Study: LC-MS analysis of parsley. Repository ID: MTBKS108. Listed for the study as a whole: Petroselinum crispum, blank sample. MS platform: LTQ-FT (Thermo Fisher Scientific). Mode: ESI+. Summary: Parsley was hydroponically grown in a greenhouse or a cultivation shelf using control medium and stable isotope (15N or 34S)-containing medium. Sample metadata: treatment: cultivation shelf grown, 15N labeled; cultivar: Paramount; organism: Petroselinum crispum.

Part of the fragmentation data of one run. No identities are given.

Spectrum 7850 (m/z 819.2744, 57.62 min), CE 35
670.7198 6
671.3458 31
688.0753 6
689.2620 26
783.0333 4
800.4295 33
801.3045 100

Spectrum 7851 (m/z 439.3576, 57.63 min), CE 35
191.1620 100
203.1561 35
217.2276 15
249.1330 12
365.0242 31
365.7832 13
374.1328 16
393.4628 29
421.3672 49
430.2824 9

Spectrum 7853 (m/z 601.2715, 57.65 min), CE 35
291.2695 52
367.1759 12
421.2417 16
452.5507 16
453.2973 100
471.2908 88
525.3032 17
569.1722 28
582.8040 23
583.4538 53

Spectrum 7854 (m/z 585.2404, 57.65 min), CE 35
263.1648 16
277.0958 26
309.2358 34
373.1444 12
437.2836 78
455.1664 62
509.3788 20
553.4202 29
566.4960 46
567.3603 100

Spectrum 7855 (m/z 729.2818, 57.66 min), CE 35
453.3642 4
581.3974 7
711.2311 100

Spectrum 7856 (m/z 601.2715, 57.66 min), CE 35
291.1879 22
292.1514 31
429.3228 17
453.2790 50
454.3486 100
471.1751 42
472.3431 82
570.2899 22
583.3487 22
584.2963 65

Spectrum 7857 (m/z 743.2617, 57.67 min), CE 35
574.2747 15
579.4130 12
596.3563 22
597.3546 47
613.3173 10
614.3016 57
615.2446 35
668.3245 19
726.3409 100
727.4304 49

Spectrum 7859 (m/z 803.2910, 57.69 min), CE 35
455.2452 16
579.3190 23
627.3549 11
637.3525 12
654.5420 37
655.3508 100
672.2065 10
673.2507 24
784.5374 49
785.3568 97

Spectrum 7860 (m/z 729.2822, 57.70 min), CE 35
453.2943 5
581.3779 9
710.4662 18
711.3889 100

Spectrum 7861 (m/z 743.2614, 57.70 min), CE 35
434.3683 15
574.2628 20
596.4531 29
597.3711 64
613.8181 44
614.4318 65
615.2322 43
668.3652 28
726.3080 100
727.2952 51

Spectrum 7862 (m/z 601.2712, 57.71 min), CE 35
291.1442 32
292.2792 32
429.3589 19
453.2417 65
454.3104 100
471.4333 62
472.3492 94
552.3636 20
570.2684 34
584.3857 59

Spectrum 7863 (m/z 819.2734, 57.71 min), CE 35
670.5142 6
671.3958 33
688.2403 5
689.4000 29
737.5253 5
800.3605 21
801.3602 100

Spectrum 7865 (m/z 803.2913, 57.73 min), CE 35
455.3373 11
579.2804 21
627.4492 9
637.4468 8
654.3208 20
655.3163 86
673.2806 16
709.3473 8
784.4236 38
785.3090 100

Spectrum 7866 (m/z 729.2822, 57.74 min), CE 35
453.3804 5
581.3609 10
710.5873 23
711.3807 100

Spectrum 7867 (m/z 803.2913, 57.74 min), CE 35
455.2719 8
579.2280 13
627.2829 6
637.3488 6
655.3024 70
656.3001 15
673.2294 15
709.2643 6
785.3513 100
786.3214 21

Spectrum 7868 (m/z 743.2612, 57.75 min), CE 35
574.2274 23
579.3391 16
596.3252 28
597.4290 74
613.4203 24
614.3196 100
615.2966 49
668.3291 32
726.3281 83
727.3965 49

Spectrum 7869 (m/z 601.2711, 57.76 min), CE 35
291.2313 29
292.2126 33
421.3435 25
429.1773 25
453.3433 50
454.3318 100
471.2917 63
472.3862 72
570.3104 26
584.3373 87

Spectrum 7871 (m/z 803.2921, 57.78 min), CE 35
275.2223 6
455.1529 9
579.2917 16
627.3532 7
654.2801 18
655.3205 77
673.2714 12
709.3465 9
784.3986 42
785.4138 100

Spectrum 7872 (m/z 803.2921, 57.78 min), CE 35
455.2546 5
579.2388 12
627.3889 4
637.3297 5
655.2616 62
656.3307 12
673.2100 15
709.2830 7
785.3148 100
786.3987 23

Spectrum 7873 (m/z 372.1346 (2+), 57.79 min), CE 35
130.9264 26
153.0399 20
323.1254 32
334.1821 16
340.1291 50
363.1256 86
433.2345 13
461.2038 40
591.2189 100
613.3318 45

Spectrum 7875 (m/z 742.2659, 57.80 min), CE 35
433.3293 24
572.3339 34
594.2045 27
612.2278 100
613.3691 41
648.2426 9
666.2996 32
667.3546 18
723.3467 13
724.3841 57

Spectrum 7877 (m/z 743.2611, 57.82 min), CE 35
433.2608 20
509.2964 7
527.2906 5
573.2532 23
595.2626 24
613.1919 100
649.3074 9
667.2411 33
724.4474 8
725.3100 31

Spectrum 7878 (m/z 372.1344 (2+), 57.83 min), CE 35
130.9216 29
153.0656 25
323.1313 29
334.2005 17
340.1130 58
363.0974 83
461.3006 48
590.3026 22
591.1666 100
613.2697 58

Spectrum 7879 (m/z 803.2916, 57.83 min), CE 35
455.2736 6
579.2383 11
637.3099 4
655.2953 58
656.3406 16
673.2327 13
709.3154 6
785.2827 100
786.3756 30

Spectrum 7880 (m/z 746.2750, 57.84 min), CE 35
509.2942 11
579.3320 16
597.3008 100
598.3661 22
615.2991 71
616.2914 14
669.2184 16
709.3760 12
727.2601 80
728.3345 20

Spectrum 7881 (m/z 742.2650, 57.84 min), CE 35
433.2957 24
572.2208 39
594.1662 24
611.6724 11
612.3075 100
613.4155 35
648.2765 15
666.3422 31
723.7963 20
724.4614 54

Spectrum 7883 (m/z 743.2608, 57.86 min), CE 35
433.4085 23
509.4464 7
573.2550 28
595.2432 29
612.5634 17
613.3146 100
649.2528 11
667.4077 35
724.5222 12
725.3054 40

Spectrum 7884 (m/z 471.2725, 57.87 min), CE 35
293.2850 33
303.2237 4
425.4026 4
453.2906 100

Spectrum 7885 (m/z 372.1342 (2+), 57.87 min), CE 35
131.0104 26
153.0040 29
323.0978 31
340.1027 57
363.1806 84
433.2871 18
461.1556 49
590.3973 19
591.2335 100
613.3139 50

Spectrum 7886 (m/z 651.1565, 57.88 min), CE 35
271.0989 100
433.0624 5
519.1354 65
565.1849 6
633.3061 4

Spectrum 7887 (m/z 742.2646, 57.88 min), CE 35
433.2290 28
572.2307 37
594.3130 26
612.3022 100
613.3923 55
648.1275 14
666.2698 37
667.4122 17
723.5024 18
724.3140 74

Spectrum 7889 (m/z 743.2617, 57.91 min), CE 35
433.3074 26
509.2300 9
573.3261 28
595.3212 26
612.5214 14
613.3323 100
649.3363 12
667.3244 33
724.4704 14
725.3206 48

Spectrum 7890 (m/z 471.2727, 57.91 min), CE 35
293.2331 35
425.4311 5
453.2912 100

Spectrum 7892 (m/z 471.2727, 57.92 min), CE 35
275.3227 4
293.2548 37
294.2273 15
303.3589 5
423.2008 5
425.3659 7
453.3325 100
454.3127 55

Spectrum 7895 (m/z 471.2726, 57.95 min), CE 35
293.2259 34
425.3529 4
453.2882 100

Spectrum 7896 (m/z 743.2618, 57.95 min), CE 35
433.2516 19
573.2314 28
595.2465 28
613.2958 100
614.4014 25
649.2054 11
667.3007 30
668.2995 8
725.2702 70
726.3332 10

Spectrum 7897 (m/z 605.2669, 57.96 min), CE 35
277.2654 6
438.7817 5
439.4130 25
457.3353 23
475.3550 6
529.3759 5
569.3723 5
587.2136 100

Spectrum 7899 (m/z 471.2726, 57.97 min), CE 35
275.2792 4
293.2612 42
294.2505 16
303.2550 5
423.3029 5
425.3863 5
453.3256 100
454.3333 61

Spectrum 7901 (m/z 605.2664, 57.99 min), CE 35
259.1374 5
277.2439 5
439.2088 29
457.1589 26
475.1025 8
529.4459 5
569.2838 4
586.4178 11
587.3723 100

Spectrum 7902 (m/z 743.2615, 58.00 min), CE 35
433.2272 20
573.1765 29
595.2711 26
596.2731 10
613.2857 100
614.3027 23
649.1927 9
667.3517 29
725.2903 87
726.3040 18

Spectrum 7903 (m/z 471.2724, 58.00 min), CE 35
293.3063 40
294.2639 11
303.3714 5
321.2996 4
423.2826 4
425.3410 4
453.3398 100
454.4270 41

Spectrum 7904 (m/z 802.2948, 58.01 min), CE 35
578.2837 7
653.5093 7
654.3122 35
655.3464 9
671.3391 8
672.2753 10
708.3940 7
740.5975 5
783.6049 26
784.3618 100

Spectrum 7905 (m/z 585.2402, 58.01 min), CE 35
309.1650 6
313.1915 6
419.2301 14
437.2594 43
455.1697 22
491.3010 7
509.3461 18
549.2484 10
566.4879 18
567.3279 100

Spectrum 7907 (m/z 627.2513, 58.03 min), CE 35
479.2108 10
609.2354 100

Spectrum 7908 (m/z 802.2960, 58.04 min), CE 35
578.2009 6
653.4766 8
654.3218 34
655.3412 9
671.2568 7
672.2730 12
708.3404 7
740.5082 7
783.4971 22
784.3211 100

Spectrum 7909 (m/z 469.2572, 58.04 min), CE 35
217.1927 7
291.2331 23
301.2720 17
319.2324 28
337.3084 5
367.1380 15
450.7266 9
451.3836 100

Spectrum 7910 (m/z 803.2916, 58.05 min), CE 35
580.2499 7
655.4592 7
656.3447 31
657.3060 26
674.2369 10
675.2565 10
710.4156 7
711.4078 6
786.3093 100
787.3417 87

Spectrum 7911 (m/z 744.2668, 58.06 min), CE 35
433.2906 19
573.2288 20
595.3074 33
596.2814 18
613.2923 95
614.3970 31
667.2839 29
668.3678 11
725.2969 100
726.3873 42

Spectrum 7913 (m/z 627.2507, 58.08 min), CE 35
479.2513 11
608.4483 14
609.2480 100

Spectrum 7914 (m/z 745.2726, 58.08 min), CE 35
579.3113 7
596.5487 18
597.3501 59
614.2792 17
615.3033 15
668.3876 4
709.3630 4
726.2935 36
727.3046 100

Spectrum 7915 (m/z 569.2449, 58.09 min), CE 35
389.3378 7
403.3418 8
421.2369 30
474.4402 8
475.3051 23
507.3364 8
533.3652 4
550.4560 24
551.3023 100

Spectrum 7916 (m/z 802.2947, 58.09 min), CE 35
578.3205 8
653.2628 5
654.3135 35
655.4791 7
671.2950 9
672.2595 12
708.2731 8
740.4894 6
783.5110 25
784.3143 100

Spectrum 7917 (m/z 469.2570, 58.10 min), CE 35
217.2058 6
291.2653 19
301.1851 14
319.2217 25
337.3519 5
367.1045 11
451.2740 100

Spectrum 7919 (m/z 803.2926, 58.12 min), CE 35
579.3115 8
654.3423 8
655.3210 40
672.3378 5
673.2353 12
709.3254 8
741.4970 6
784.3432 28
785.3243 100

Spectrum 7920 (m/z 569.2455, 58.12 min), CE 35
389.2714 4
399.2156 4
403.1894 5
421.3691 32
474.2485 5
475.2567 25
507.3372 7
533.3763 5
550.4860 20
551.3046 100

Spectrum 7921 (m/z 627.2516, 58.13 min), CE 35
479.2755 9
609.2169 100

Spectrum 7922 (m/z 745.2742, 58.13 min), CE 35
275.1508 7
379.0842 6
397.3004 9
579.4138 12
596.5431 23
597.3670 84
614.3137 14
615.2193 21
726.2841 34
727.3022 100

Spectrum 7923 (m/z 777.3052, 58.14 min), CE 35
433.2463 19
597.2734 55
611.3347 25
615.1160 66
629.3176 44
647.2473 100
701.3900 55
744.4706 20
745.3460 70
759.2473 33

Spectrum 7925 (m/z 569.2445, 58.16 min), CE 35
241.2384 4
399.2029 4
403.3392 7
421.2244 32
474.5544 4
475.3800 24
507.4097 8
533.3311 6
550.5468 17
551.3085 100

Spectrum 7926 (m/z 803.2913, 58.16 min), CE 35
579.3858 10
654.4077 13
655.3383 46
672.4234 6
673.2845 13
709.4110 10
741.4837 5
784.5223 40
785.3692 100

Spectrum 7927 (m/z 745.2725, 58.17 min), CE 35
275.2701 8
379.0982 8
397.4024 11
579.4260 11
596.4079 23
597.3116 100
614.4848 16
615.2924 17
726.4086 29
727.3272 84

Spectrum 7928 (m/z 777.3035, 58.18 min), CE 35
433.2192 24
597.2383 55
611.3215 28
615.2687 68
628.4747 30
629.3640 49
647.2578 100
701.3979 54
745.3066 77
759.3462 39

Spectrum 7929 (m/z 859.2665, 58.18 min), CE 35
271.0688 67
433.1190 11
519.1630 100
611.3569 8
841.2521 5

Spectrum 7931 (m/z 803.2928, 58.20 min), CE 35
381.2751 4
579.3807 12
654.3429 13
655.3219 57
672.4389 7
673.2925 15
709.3813 8
741.3878 5
784.4968 39
785.3784 100

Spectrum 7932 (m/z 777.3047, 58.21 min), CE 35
597.2773 60
611.3213 28
615.3862 61
628.3347 27
629.2973 55
646.3875 25
647.2653 100
701.3708 59
745.3948 87
759.3522 37

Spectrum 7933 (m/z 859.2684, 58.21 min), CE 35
271.0950 61
433.1270 8
519.1949 100
611.2850 8

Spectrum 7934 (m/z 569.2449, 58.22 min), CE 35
389.2910 4
403.2371 4
421.2668 17
475.2620 12
507.2952 6
533.3979 4
551.2361 100
552.3488 5

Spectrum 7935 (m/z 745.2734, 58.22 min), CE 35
275.1854 8
379.0686 9
397.2302 17
527.2856 5
569.3115 7
579.3272 14
597.2950 100
598.3184 7
615.1800 25
727.3116 68

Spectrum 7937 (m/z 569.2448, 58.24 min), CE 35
403.2123 4
421.2671 19
475.3403 13
507.3820 5
551.2863 100
552.2266 5

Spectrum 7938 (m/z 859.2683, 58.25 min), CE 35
271.0672 63
433.2377 8
519.2452 100
611.3329 7

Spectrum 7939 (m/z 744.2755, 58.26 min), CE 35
397.3188 15
433.2720 33
595.2891 40
596.2878 100
597.3310 28
613.2735 60
614.2617 31
667.3141 23
725.2709 47
726.3459 77

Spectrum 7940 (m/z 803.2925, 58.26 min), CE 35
381.1640 5
579.2421 8
655.3130 70
656.4416 8
673.2711 15
709.3762 6
785.3263 100
786.3349 13

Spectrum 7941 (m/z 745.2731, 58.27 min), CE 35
397.2346 10
398.2250 17
580.3060 12
597.3166 23
598.3062 100
599.2818 44
616.2390 26
617.2493 10
728.3160 72
729.3124 31

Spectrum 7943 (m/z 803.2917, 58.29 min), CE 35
381.1639 4
579.2890 8
655.2852 79
656.3799 5
673.3619 14
709.3138 7
785.3162 100
786.3885 9

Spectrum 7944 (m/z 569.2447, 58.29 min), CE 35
241.2253 5
389.3139 6
403.2203 5
421.2247 20
422.3593 6
475.2333 16
507.3271 5
533.3284 5
551.2864 100
552.2564 12

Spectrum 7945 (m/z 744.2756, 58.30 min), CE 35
397.2637 19
433.2916 26
568.3716 21
595.2587 42
596.2645 100
597.3835 35
613.2839 56
614.2914 38
725.2819 51
726.2819 77

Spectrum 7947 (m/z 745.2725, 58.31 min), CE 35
397.2439 8
398.2380 15
580.3209 14
597.4263 23
598.3236 100
599.3458 47
616.2484 25
617.2085 9
728.3200 66
729.4133 26

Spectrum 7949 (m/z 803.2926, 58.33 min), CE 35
381.1617 5
579.3086 9
655.3515 84
656.4149 5
673.2903 14
709.3132 6
727.2274 4
785.3235 100
786.3685 4

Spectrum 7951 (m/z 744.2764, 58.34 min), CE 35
433.2571 18
568.3159 36
595.2830 43
596.2864 100
597.2819 27
613.2985 47
614.2667 28
667.3172 15
725.2850 69
726.3651 78

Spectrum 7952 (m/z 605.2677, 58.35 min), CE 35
277.3015 7
439.3695 28
457.1620 25
475.2735 9
529.4035 5
569.3150 4
586.6566 9
587.3086 100

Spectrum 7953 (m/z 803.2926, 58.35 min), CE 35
580.3367 7
655.5273 18
656.3840 65
657.3257 39
674.3192 13
675.3848 10
710.2609 8
786.3176 100
787.3328 63

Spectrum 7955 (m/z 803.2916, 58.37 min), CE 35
580.3273 6
655.4622 17
656.3242 67
657.3217 29
674.3452 13
675.4130 10
710.3121 5
786.3543 100
787.4280 49

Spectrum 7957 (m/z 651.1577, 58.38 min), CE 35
271.0753 100
433.0688 6
519.1781 63
565.1528 6

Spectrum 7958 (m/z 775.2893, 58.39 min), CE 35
541.2403 5
595.3456 5
601.3719 5
627.2158 50
644.5804 18
645.3235 100
699.4634 27
743.3256 12
756.3985 7
757.2704 33

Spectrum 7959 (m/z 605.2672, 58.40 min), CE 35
277.2030 5
439.2904 27
457.2781 23
475.2540 9
569.2757 4
587.2151 100

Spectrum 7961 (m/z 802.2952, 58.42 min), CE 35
578.2748 9
595.1819 6
653.4269 24
654.3386 84
655.3382 19
671.2426 24
672.3015 21
708.3666 7
783.4619 27
784.4382 100

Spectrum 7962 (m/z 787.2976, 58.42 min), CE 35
581.2758 19
639.4013 11
656.3229 22
657.3033 100
710.4247 4
711.3203 13
769.4581 6

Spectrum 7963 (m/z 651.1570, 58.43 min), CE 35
271.0638 100
433.1288 4
475.2216 5
519.1553 66
565.2079 6

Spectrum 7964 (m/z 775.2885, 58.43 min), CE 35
471.3254 5
595.3796 5
626.7982 6
627.4465 18
645.2814 100
699.3702 21
725.2761 6
743.4018 7
757.3000 36

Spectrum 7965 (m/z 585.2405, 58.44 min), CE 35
275.2143 13
419.2775 29
436.3975 36
437.3378 84
454.3451 18
455.2386 28
491.2420 27
509.3976 12
566.7239 76
567.3959 100

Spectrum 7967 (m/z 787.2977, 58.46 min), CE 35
581.3339 22
639.3223 14
656.5715 34
657.3483 100
710.3146 4
711.3546 14
769.4504 6

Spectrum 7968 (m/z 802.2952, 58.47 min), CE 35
578.2612 11
595.2430 7
653.5246 24
654.3783 79
655.3825 19
671.2205 27
672.3165 22
708.4017 7
783.4641 22
784.3520 100

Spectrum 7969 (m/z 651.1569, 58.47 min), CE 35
271.0881 100
433.1871 4
519.1286 60
565.1531 4

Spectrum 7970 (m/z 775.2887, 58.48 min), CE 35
595.3405 6
601.2976 6
627.4038 19
645.2251 100
698.7768 6
699.4689 19
725.4074 7
743.3403 11
756.3911 9
757.2863 48

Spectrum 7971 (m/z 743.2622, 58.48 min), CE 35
568.2882 23
569.4272 6
595.3798 23
613.2895 14
667.3500 6
724.5316 19
725.2899 100

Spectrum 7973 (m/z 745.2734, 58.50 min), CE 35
379.1306 8
397.3139 9
569.3105 16
579.3969 11
596.2595 20
597.2780 81
614.3176 10
615.2405 17
726.2526 71
727.2537 100

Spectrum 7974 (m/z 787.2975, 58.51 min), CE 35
581.3111 20
639.3487 13
656.3415 19
657.3117 100
711.4303 14
769.4744 5

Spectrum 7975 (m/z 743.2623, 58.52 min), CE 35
568.2708 21
569.4108 6
595.3063 23
613.3946 17
667.4175 8
724.4369 21
725.3214 100

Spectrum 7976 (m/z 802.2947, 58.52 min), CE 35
595.1993 11
653.3021 22
654.3216 78
655.4067 25
671.2674 38
672.2934 27
708.3740 8
726.2977 10
783.3864 19
784.3218 100

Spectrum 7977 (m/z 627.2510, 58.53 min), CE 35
373.3586 7
374.3286 9
473.1204 100
479.2674 5
608.5452 4
609.3989 31
